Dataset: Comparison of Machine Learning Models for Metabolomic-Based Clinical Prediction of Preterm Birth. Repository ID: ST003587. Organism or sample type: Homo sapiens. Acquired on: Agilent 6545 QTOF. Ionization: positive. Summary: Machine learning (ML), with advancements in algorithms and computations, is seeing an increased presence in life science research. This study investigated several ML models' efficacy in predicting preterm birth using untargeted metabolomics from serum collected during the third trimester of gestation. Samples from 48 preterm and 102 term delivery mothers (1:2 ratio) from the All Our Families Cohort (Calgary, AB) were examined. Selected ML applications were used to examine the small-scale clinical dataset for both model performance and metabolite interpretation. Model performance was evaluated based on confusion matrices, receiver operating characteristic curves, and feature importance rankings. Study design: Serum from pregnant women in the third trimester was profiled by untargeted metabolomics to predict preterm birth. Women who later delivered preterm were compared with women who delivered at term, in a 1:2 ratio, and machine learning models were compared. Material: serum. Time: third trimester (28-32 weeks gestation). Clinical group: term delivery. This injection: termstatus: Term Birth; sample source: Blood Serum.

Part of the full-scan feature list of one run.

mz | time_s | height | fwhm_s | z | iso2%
423.177 | 454 | 8.8e2 | 3 | - | -
528.318 | 454 | 2.7e3 | 10 | 2 | -
550.331 | 454 | 2.3e3 | 10 | - | -
212.088 | 454 | 2.1e3 | 4 | 2 | -
374.226 | 454 | 2.0e3 | 9 | 2 | -
232.601 | 454 | 1.7e3 | 4 | - | -
451.228 | 454 | 1.1e3 | 4 | - | -
418.754 | 455 | 1.5e3 | 9 | 2 | -
569.866 | 455 | 1.0e3 | 9 | - | -
591.879 | 455 | 8.9e2 | 8 | - | -
219.135 | 455 | 8.9e2 | 13 | - | -
681.437 | 455 | 2.3e3 | 10 | 1 | -
637.411 | 455 | 1.9e3 | 9 | - | -
503.827 | 455 | 1.7e3 | 10 | - | -
572.344 | 455 | 1.7e3 | 8 | - | -
415.775 | 455 | 1.7e3 | 9 | 2 | -
594.357 | 455 | 1.3e3 | 8 | - | -
259.093 | 455 | 2.0e3 | 4 | 1 | -
547.853 | 455 | 1.2e3 | 10 | 2 | -
447.255 | 455 | 1.2e3 | 18 | - | -
396.239 | 456 | 3.3e3 | 10 | 2 | -
148.562 | 457 | 1.5e3 | 4 | - | -
199.132 | 457 | 1.4e3 | 3 | - | -
288.289 | 457 | 1.3e3 | 4 | 1 | -
304.283 | 457 | 1.3e3 | 4 | - | -
239.124 | 457 | 3.0e3 | 4 | 1 | 15
593.385 | 457 | 1.2e3 | 10 | 1 | -
281.135 | 458 | 1.2e3 | 7 | - | -
244.262 | 458 | 2.0e3 | 4 | 1 | -
185.154 | 458 | 9.7e2 | 3 | - | -
506.334 | 459 | 9.8e2 | 5 | - | -
421.181 | 459 | 3.9e3 | 3 | 1 | -
335.182 | 459 | 1.6e3 | 4 | 1 | -
133.557 | 459 | 1.4e3 | 4 | - | -
231.096 | 459 | 1.3e3 | 4 | - | -
172.170 | 459 | 9.8e2 | 3 | - | -
505.333 | 459 | 3.1e3 | 7 | - | -
286.143 | 460 | 5.3e3 | 3 | 1 | -
84.959 | 460 | 2.3e3 | 130 | - | -
277.140 | 460 | 1.9e3 | 7 | 1 | -
98.096 | 461 | 2.2e3 | 4 | - | -
425.242 | 461 | 9.5e2 | 11 | 2 | -
307.150 | 461 | 1.5e3 | 4 | - | -
203.103 | 461 | 1.7e3 | 4 | - | -
285.167 | 461 | 1.4e3 | 4 | - | -
267.156 | 461 | 1.1e3 | 8 | - | -
333.225 | 461 | 9.2e2 | 5 | - | -
491.281 | 462 | 1.0e3 | 13 | 2 | -
186.091 | 462 | 8.8e2 | 8 | - | -
365.276 | 462 | 2.8e3 | 3 | 1 | -
240.231 | 462 | 1.5e3 | 4 | 1 | -
289.141 | 462 | 1.1e3 | 5 | - | -
181.122 | 462 | 1.4e3 | 4 | - | -
206.117 | 462 | 9.2e2 | 6 | - | -
304.284 | 463 | 6.6e3 | 3 | 1 | -
285.257 | 463 | 4.6e3 | 4 | 1 | -
231.062 | 463 | 2.2e3 | 4 | - | -
519.292 | 463 | 1.2e3 | 4 | 1 | -
237.145 | 463 | 1.9e3 | 7 | 1 | -
297.130 | 463 | 1.4e3 | 6 | - | -
268.188 | 464 | 2.9e3 | 9 | - | -
279.156 | 464 | 2.0e3 | 6 | 1 | -
302.267 | 464 | 1.4e3 | 5 | - | -
163.038 | 464 | 1.0e3 | 3 | - | -
259.093 | 464 | 5.2e3 | 4 | 1 | -
184.591 | 464 | 2.0e3 | 4 | 2 | -
333.164 | 464 | 1.6e3 | 6 | 1 | -
164.077 | 464 | 1.2e3 | 4 | - | -
208.133 | 465 | 3.4e3 | 4 | 1 | -
423.197 | 465 | 1.3e3 | 5 | - | -
397.182 | 465 | 1.3e3 | 10 | - | -
316.218 | 465 | 1.2e3 | 7 | - | -
329.194 | 465 | 9.8e2 | 4 | - | -
180.101 | 466 | 1.5e3 | 4 | - | -
441.208 | 466 | 1.4e3 | 4 | 1 | -
242.283 | 466 | 1.2e3 | 4 | - | -
265.176 | 467 | 1.1e3 | 14 | - | -
255.167 | 467 | 6.3e3 | 3 | 1 | -
363.213 | 467 | 1.0e3 | 4 | - | -
316.187 | 467 | 9.7e2 | 4 | - | -
244.263 | 468 | 2.6e3 | 4 | 1 | -
214.252 | 468 | 1.2e3 | 9 | - | -
263.161 | 469 | 3.7e3 | 7 | - | -
437.177 | 469 | 2.3e3 | 4 | 1 | -
235.130 | 469 | 1.0e3 | 13 | - | -
304.283 | 470 | 4.8e3 | 4 | 1 | -
339.176 | 470 | 1.7e3 | 4 | - | -
172.169 | 470 | 1.6e3 | 5 | - | -
383.204 | 470 | 9.0e2 | 5 | - | -
132.003 | 470 | 2.6e3 | 86 | - | -
281.172 | 470 | 2.2e3 | 21 | 1 | -
142.976 | 470 | 1.0e3 | 53 | - | -
255.065 | 470 | 9.5e2 | 4 | - | -
68.993 | 470 | 2.8e3 | 118 | - | -
180.136 | 471 | 2.6e3 | 4 | - | -
391.208 | 471 | 2.9e3 | 4 | 1 | -
250.114 | 471 | 1.4e3 | 4 | 2 | -
443.262 | 471 | 1.4e3 | 3 | 1 | -
483.255 | 471 | 5.9e3 | 4 | 1 | -
89.507 | 471 | 3.2e3 | 123 | - | -
351.215 | 471 | 1.7e3 | 4 | 1 | -
601.364 | 471 | 1.6e3 | 9 | 2 | -
393.187 | 471 | 1.4e3 | 4 | 1 | -
253.177 | 471 | 1.4e3 | 4 | - | -
667.418 | 471 | 9.1e2 | 12 | - | -
251.124 | 472 | 2.4e3 | 4 | 1 | -
247.166 | 472 | 1.3e3 | 4 | - | -
461.272 | 472 | 1.3e3 | 4 | - | -
178.159 | 472 | 1.5e3 | 5 | - | -
335.182 | 472 | 1.4e3 | 6 | 1 | -
579.853 | 472 | 1.2e3 | 10 | - | -
411.197 | 472 | 2.6e3 | 4 | 1 | -
623.389 | 472 | 1.7e3 | 12 | - | -
381.187 | 472 | 1.3e3 | 3 | - | -
209.114 | 473 | 8.9e2 | 10 | - | -
555.362 | 473 | 8.8e2 | 9 | - | -
579.363 | 473 | 3.1e3 | 10 | - | -
337.161 | 473 | 2.0e3 | 5 | 1 | -
530.387 | 473 | 1.5e3 | 10 | - | -
576.874 | 473 | 1.3e3 | 8 | - | -
262.177 | 473 | 1.2e3 | 4 | - | -
125.986 | 474 | 4.1e3 | 122 | - | -
101.950 | 474 | 1.4e3 | 108 | - | -
219.148 | 474 | 1.1e3 | 4 | - | -
273.145 | 474 | 1.1e3 | 5 | - | -
489.323 | 474 | 8.9e2 | 12 | - | -
491.313 | 474 | 6.0e3 | 10 | 1 | -
535.338 | 474 | 4.2e3 | 11 | 1 | -
557.338 | 474 | 2.4e3 | 10 | 2 | -
532.848 | 474 | 1.7e3 | 9 | 2 | -
398.310 | 474 | 1.2e3 | 11 | 1 | -
122.964 | 474 | 1.2e3 | 109 | - | -
241.131 | 474 | 9.0e2 | 4 | - | -
513.313 | 474 | 3.2e3 | 10 | 2 | -
322.200 | 474 | 2.2e3 | 3 | - | -
598.887 | 474 | 1.0e3 | 10 | 1 | -
442.335 | 475 | 2.0e3 | 11 | - | -
535.827 | 475 | 1.6e3 | 9 | - | -
320.182 | 475 | 1.2e3 | 4 | - | -
302.268 | 475 | 6.0e3 | 3 | 1 | -
367.171 | 475 | 2.7e3 | 4 | 1 | -
295.150 | 475 | 1.3e3 | 10 | - | -
510.835 | 475 | 1.8e3 | 11 | 2 | -
554.860 | 476 | 1.5e3 | 9 | 1 | -
315.213 | 476 | 3.4e3 | 5 | - | -
491.801 | 476 | 1.8e3 | 11 | - | -
486.361 | 476 | 1.8e3 | 12 | 1 | -
469.286 | 476 | 3.5e3 | 11 | 1 | -
488.822 | 476 | 1.8e3 | 11 | - | -
633.253 | 477 | 2.4e3 | 3 | 1 | -
466.808 | 477 | 1.7e3 | 11 | 2 | -
328.151 | 477 | 1.4e3 | 3 | 1 | -
150.016 | 477 | 3.4e3 | 4 | - | -
179.014 | 477 | 2.8e3 | 3 | 2 | -
236.073 | 477 | 2.1e3 | 5 | - | -
444.796 | 477 | 1.4e3 | 11 | - | -
162.038 | 477 | 1.2e3 | 5 | - | -
459.067 | 477 | 1.2e3 | 4 | - | -
219.047 | 477 | 5.0e3 | 4 | 1 | -
359.239 | 477 | 4.9e3 | 10 | - | -
258.534 | 477 | 4.8e3 | 3 | 2 | -
238.020 | 477 | 4.3e3 | 3 | 2 | -
178.013 | 477 | 3.8e3 | 4 | 2 | -
286.273 | 477 | 3.0e3 | 4 | 1 | -
180.963 | 477 | 2.5e3 | 4 | - | -
347.039 | 477 | 1.9e3 | 2 | 2 | -
180.012 | 477 | 1.2e3 | 4 | - | -
171.026 | 477 | 9.2e2 | 5 | - | -
321.166 | 478 | 3.6e3 | 4 | 1 | -
129.001 | 478 | 1.8e3 | 4 | - | -
150.513 | 478 | 1.4e3 | 4 | - | -
158.519 | 478 | 1.2e3 | 5 | - | -
469.788 | 478 | 1.7e3 | 11 | - | -
224.073 | 478 | 3.2e3 | 4 | 1 | -
270.205 | 478 | 2.4e3 | 4 | - | -
247.177 | 479 | 6.9e3 | 3 | 1 | -
250.060 | 479 | 2.8e3 | 3 | - | -
425.762 | 479 | 1.2e3 | 11 | - | -
325.161 | 479 | 9.9e2 | 7 | - | -
321.107 | 479 | 9.6e2 | 4 | - | -
423.177 | 479 | 1.9e3 | 5 | 1 | -
298.200 | 479 | 1.4e3 | 4 | 1 | -
181.158 | 479 | 9.5e2 | 3 | - | -
252.056 | 479 | 9.5e2 | 4 | - | -
172.169 | 480 | 4.7e3 | 4 | 1 | -
425.260 | 480 | 2.8e3 | 11 | - | -
402.247 | 480 | 2.0e3 | 5 | - | -
447.775 | 480 | 1.5e3 | 11 | - | -
422.782 | 480 | 1.2e3 | 10 | - | -
294.203 | 481 | 1.2e3 | 4 | - | -
249.205 | 481 | 1.1e3 | 5 | - | -
277.140 | 481 | 3.0e3 | 4 | 1 | -
368.213 | 482 | 1.0e3 | 6 | - | -
251.161 | 482 | 1.6e3 | 6 | - | -
381.233 | 482 | 1.1e3 | 11 | - | -
247.129 | 483 | 2.0e3 | 5 | 1 | -
249.145 | 484 | 2.2e3 | 13 | 1 | -
160.956 | 484 | 1.0e3 | 87 | - | -
397.182 | 484 | 9.6e2 | 13 | - | -
225.148 | 484 | 1.7e3 | 4 | - | -
695.452 | 484 | 9.4e2 | 10 | - | -
332.182 | 485 | 1.9e3 | 3 | - | -
147.030 | 485 | 1.4e3 | 103 | - | -
209.153 | 485 | 1.8e3 | 5 | - | -
275.161 | 485 | 1.6e3 | 8 | 1 | -
275.184 | 485 | 1.5e3 | 4 | - | -
289.140 | 485 | 2.1e3 | 4 | 1 | -
269.146 | 485 | 9.4e2 | 4 | - | -
421.181 | 486 | 1.2e3 | 5 | - | -
307.186 | 486 | 1.9e3 | 5 | 1 | -
224.125 | 486 | 1.7e3 | 4 | 2 | -
461.270 | 486 | 1.3e3 | 9 | - | -
391.208 | 486 | 1.0e3 | 4 | - | -
355.262 | 487 | 6.4e3 | 4 | 1 | -
431.275 | 487 | 3.7e3 | 4 | 1 | -
426.319 | 487 | 3.2e3 | 3 | 1 | -
244.637 | 487 | 2.5e3 | 4 | 2 | -
199.169 | 487 | 1.1e3 | 4 | - | -
475.189 | 487 | 1.0e3 | 4 | - | -
445.276 | 487 | 8.8e2 | 7 | - | -
423.176 | 487 | 4.2e3 | 3 | 1 | 25
469.173 | 487 | 1.9e3 | 4 | 1 | -
353.192 | 487 | 1.7e3 | 4 | 1 | -
293.172 | 487 | 1.6e3 | 6 | 1 | -
791.417 | 487 | 1.5e3 | 3 | 1 | -
349.162 | 487 | 9.7e2 | 4 | - | -
221.150 | 487 | 5.7e3 | 4 | - | -
286.273 | 487 | 2.9e3 | 4 | 1 | -
232.601 | 487 | 2.7e3 | 4 | 2 | -
417.244 | 487 | 1.9e3 | 6 | - | -
241.587 | 487 | 9.6e2 | 4 | 2 | -
469.239 | 487 | 9.1e2 | 4 | - | -
404.195 | 487 | 9.0e2 | 3 | 2 | -
219.101 | 487 | 9.0e2 | 3 | - | -
425.213 | 488 | 5.4e3 | 3 | 1 | -
330.166 | 488 | 1.4e3 | 5 | - | -
265.103 | 488 | 3.4e3 | 4 | 1 | -
381.150 | 488 | 2.5e3 | 4 | 1 | -
435.234 | 488 | 1.0e3 | 3 | - | -
347.218 | 489 | 1.0e3 | 6 | - | -
302.304 | 489 | 2.5e3 | 4 | 1 | -
305.171 | 490 | 1.0e3 | 10 | - | -
233.114 | 490 | 1.8e3 | 5 | 1 | -
337.161 | 490 | 1.6e3 | 5 | - | -
393.187 | 491 | 2.0e3 | 4 | 1 | -
373.218 | 492 | 1.5e3 | 5 | - | -
171.138 | 492 | 1.3e3 | 7 | - | -
285.065 | 492 | 1.1e3 | 5 | - | -
401.249 | 492 | 8.9e2 | 8 | - | -
157.083 | 492 | 1.5e3 | 124 | - | -
192.138 | 492 | 1.2e3 | 4 | - | -
432.309 | 492 | 1.1e3 | 4 | 1 | -
257.070 | 492 | 9.1e2 | 3 | - | -
140.068 | 492 | 2.7e3 | 20 | - | -
472.301 | 492 | 2.7e3 | 3 | 1 | -
450.319 | 492 | 1.5e3 | 4 | 1 | -
414.298 | 492 | 1.3e3 | 4 | 1 | -
605.894 | 492 | 1.3e3 | 10 | 1 | -
630.385 | 492 | 1.3e3 | 10 | - | -
347.265 | 493 | 1.8e3 | 3 | 1 | -
652.399 | 493 | 9.4e2 | 10 | 1 | -
263.161 | 493 | 5.4e3 | 5 | 1 | -
608.372 | 493 | 1.7e3 | 11 | 2 | -
348.200 | 493 | 1.1e3 | 5 | - | -
627.907 | 493 | 8.7e2 | 10 | 2 | -
437.177 | 494 | 5.0e3 | 3 | 1 | -
255.098 | 494 | 9.3e2 | 3 | - | -
233.151 | 494 | 1.8e3 | 5 | - | -
248.161 | 494 | 9.7e2 | 4 | - | -
563.374 | 495 | 2.0e3 | 7 | - | -
240.120 | 495 | 2.6e3 | 5 | - | -
253.140 | 495 | 2.5e3 | 4 | - | -
275.122 | 495 | 2.1e3 | 4 | 1 | -
586.359 | 495 | 2.0e3 | 11 | 1 | -
155.570 | 495 | 1.4e3 | 4 | - | -
213.148 | 495 | 2.1e3 | 4 | - | -
176.143 | 495 | 1.7e3 | 4 | - | -
564.848 | 495 | 1.3e3 | 12 | - | -
338.252 | 495 | 9.0e2 | 4 | - | -
404.205 | 496 | 5.0e3 | 3 | - | -
425.134 | 496 | 3.6e3 | 3 | 1 | -
316.187 | 496 | 1.4e3 | 4 | - | -
539.855 | 496 | 1.4e3 | 12 | - | -
387.179 | 496 | 6.2e3 | 3 | 1 | 7
189.090 | 496 | 1.5e3 | 4 | - | -
586.861 | 496 | 1.2e3 | 11 | - | -
564.347 | 496 | 2.5e3 | 11 | - | -
561.869 | 496 | 1.4e3 | 10 | 2 | -
583.882 | 496 | 1.2e3 | 10 | 2 | -
207.135 | 497 | 1.2e3 | 5 | - | -
262.177 | 497 | 2.3e3 | 4 | - | -
351.215 | 498 | 5.6e3 | 3 | - | -
542.333 | 498 | 2.7e3 | 12 | 2 | -
418.252 | 498 | 9.0e2 | 14 | 2 | -
158.962 | 498 | 6.3e3 | 132 | 1 | -
191.598 | 498 | 2.2e3 | 4 | 2 | -
347.180 | 498 | 1.8e3 | 4 | 1 | -
171.085 | 498 | 1.4e3 | 4 | - | -
335.182 | 499 | 3.6e3 | 4 | - | -
396.239 | 499 | 1.2e3 | 12 | - | -
498.307 | 500 | 2.5e3 | 10 | 2 | -
374.226 | 500 | 1.1e3 | 13 | - | -
280.188 | 500 | 2.2e3 | 4 | 1 | -
517.843 | 500 | 1.6e3 | 11 | 1 | -
126.075 | 500 | 1.3e3 | 3 | - | -
379.171 | 500 | 1.2e3 | 4 | - | -
520.320 | 500 | 2.5e3 | 11 | 2 | -
495.829 | 500 | 1.4e3 | 11 | - | -
96.960 | 500 | 1.2e3 | 86 | - | -
220.166 | 500 | 1.0e3 | 2 | - | -
105.561 | 500 | 9.1e2 | 3 | - | -
393.187 | 501 | 3.9e3 | 4 | 1 | -
437.177 | 501 | 3.4e3 | 3 | 1 | -
476.796 | 501 | 1.1e3 | 11 | - | -
637.409 | 502 | 2.4e3 | 18 | - | -
254.120 | 502 | 5.3e3 | 3 | 1 | -
681.435 | 502 | 1.6e3 | 15 | - | -
594.388 | 502 | 9.8e2 | 12 | - | -
255.156 | 502 | 2.5e3 | 4 | 1 | -
279.192 | 502 | 1.4e3 | 7 | - | -
224.603 | 503 | 2.6e3 | 4 | 2 | -
225.148 | 503 | 1.3e3 | 4 | - | -
306.190 | 503 | 1.2e3 | 6 | - | -
263.161 | 503 | 5.5e3 | 4 | - | -
407.182 | 503 | 4.0e3 | 3 | 1 | -
459.194 | 503 | 1.4e3 | 3 | 1 | -
473.816 | 503 | 1.3e3 | 11 | - | -
476.185 | 503 | 1.2e3 | 4 | 1 | -
388.199 | 503 | 1.2e3 | 3 | 2 | -
221.117 | 503 | 2.0e3 | 3 | 1 | -
453.179 | 503 | 1.9e3 | 4 | 1 | -
251.162 | 503 | 1.4e3 | 5 | 1 | -
175.111 | 503 | 1.1e3 | 4 | - | -
233.590 | 503 | 1.1e3 | 4 | - | -
257.137 | 503 | 9.8e2 | 4 | - | -
452.187 | 503 | 9.1e2 | 4 | - | -
277.178 | 504 | 2.5e3 | 6 | 1 | -
341.119 | 504 | 2.1e3 | 3 | 1 | -
588.430 | 504 | 1.6e3 | 12 | 1 | -
333.166 | 504 | 1.5e3 | 4 | - | -
414.298 | 504 | 1.5e3 | 4 | 1 | -
262.143 | 504 | 9.8e2 | 3 | - | -
432.309 | 504 | 9.7e2 | 4 | - | -
339.153 | 504 | 9.7e2 | 4 | - | -
632.455 | 504 | 9.6e2 | 13 | - | -
450.319 | 504 | 3.5e3 | 4 | 1 | -
593.385 | 504 | 3.3e3 | 13 | - | -
454.281 | 504 | 1.8e3 | 11 | - | -
451.803 | 504 | 9.5e2 | 11 | - | -
472.301 | 505 | 3.6e3 | 3 | 1 | -
114.502 | 505 | 1.6e3 | 4 | - | -
315.134 | 505 | 1.4e3 | 3 | 2 | -
467.166 | 505 | 4.2e3 | 3 | 1 | -
275.161 | 505 | 2.5e3 | 12 | - | -
476.294 | 505 | 2.3e3 | 11 | - | -
269.171 | 505 | 2.3e3 | 4 | - | -
242.069 | 505 | 1.8e3 | 3 | 2 | -
172.052 | 505 | 1.5e3 | 3 | - | -
93.989 | 505 | 1.3e3 | 4 | - | -
307.047 | 505 | 3.5e3 | 4 | 1 | -
121.028 | 505 | 1.6e3 | 4 | - | -
181.038 | 505 | 1.1e3 | 4 | - | -
544.403 | 506 | 2.0e3 | 11 | 1 | -
137.523 | 506 | 1.8e3 | 4 | - | -
531.218 | 506 | 1.2e3 | 4 | 1 | -
152.040 | 506 | 1.3e3 | 4 | - | -
549.359 | 506 | 5.6e3 | 11 | 1 | 6
379.207 | 507 | 3.3e3 | 3 | 1 | -
209.117 | 507 | 1.9e3 | 4 | - | -
360.177 | 507 | 8.9e2 | 4 | - | -
251.127 | 507 | 2.9e3 | 3 | 1 | -
174.559 | 507 | 1.0e3 | 4 | - | -
454.782 | 507 | 9.5e2 | 12 | 2 | -
334.198 | 508 | 9.7e2 | 4 | - | -
500.377 | 508 | 2.3e3 | 12 | - | -
323.145 | 509 | 1.9e3 | 5 | 1 | -
281.171 | 509 | 1.8e3 | 8 | - | -
343.207 | 509 | 8.8e2 | 4 | - | -
439.228 | 509 | 4.1e3 | 5 | 1 | -
332.315 | 509 | 1.4e3 | 4 | 1 | -
432.268 | 509 | 1.4e3 | 11 | - | -
319.150 | 510 | 9.9e2 | 5 | - | -
456.351 | 511 | 2.5e3 | 10 | 1 | -
171.138 | 511 | 8.8e2 | 5 | - | -
231.135 | 512 | 1.7e3 | 5 | - | -
213.096 | 512 | 1.1e3 | 4 | - | -
209.153 | 513 | 3.1e3 | 4 | 1 | -
121.088 | 513 | 2.0e3 | 4 | - | -
483.255 | 513 | 1.2e3 | 8 | 1 | -
335.218 | 513 | 1.0e3 | 6 | 1 | -
284.221 | 513 | 3.8e3 | 4 | 1 | -
122.096 | 513 | 2.3e3 | 7 | - | -
637.895 | 513 | 9.6e2 | 10 | - | -
634.916 | 513 | 9.3e2 | 9 | - | -
297.177 | 514 | 2.0e3 | 4 | 1 | -
462.310 | 514 | 1.8e3 | 9 | - | -
305.171 | 514 | 1.1e3 | 9 | - | -
303.155 | 514 | 1.1e3 | 4 | - | -
221.150 | 515 | 5.5e3 | 4 | - | -
491.298 | 515 | 1.1e3 | 17 | - | -
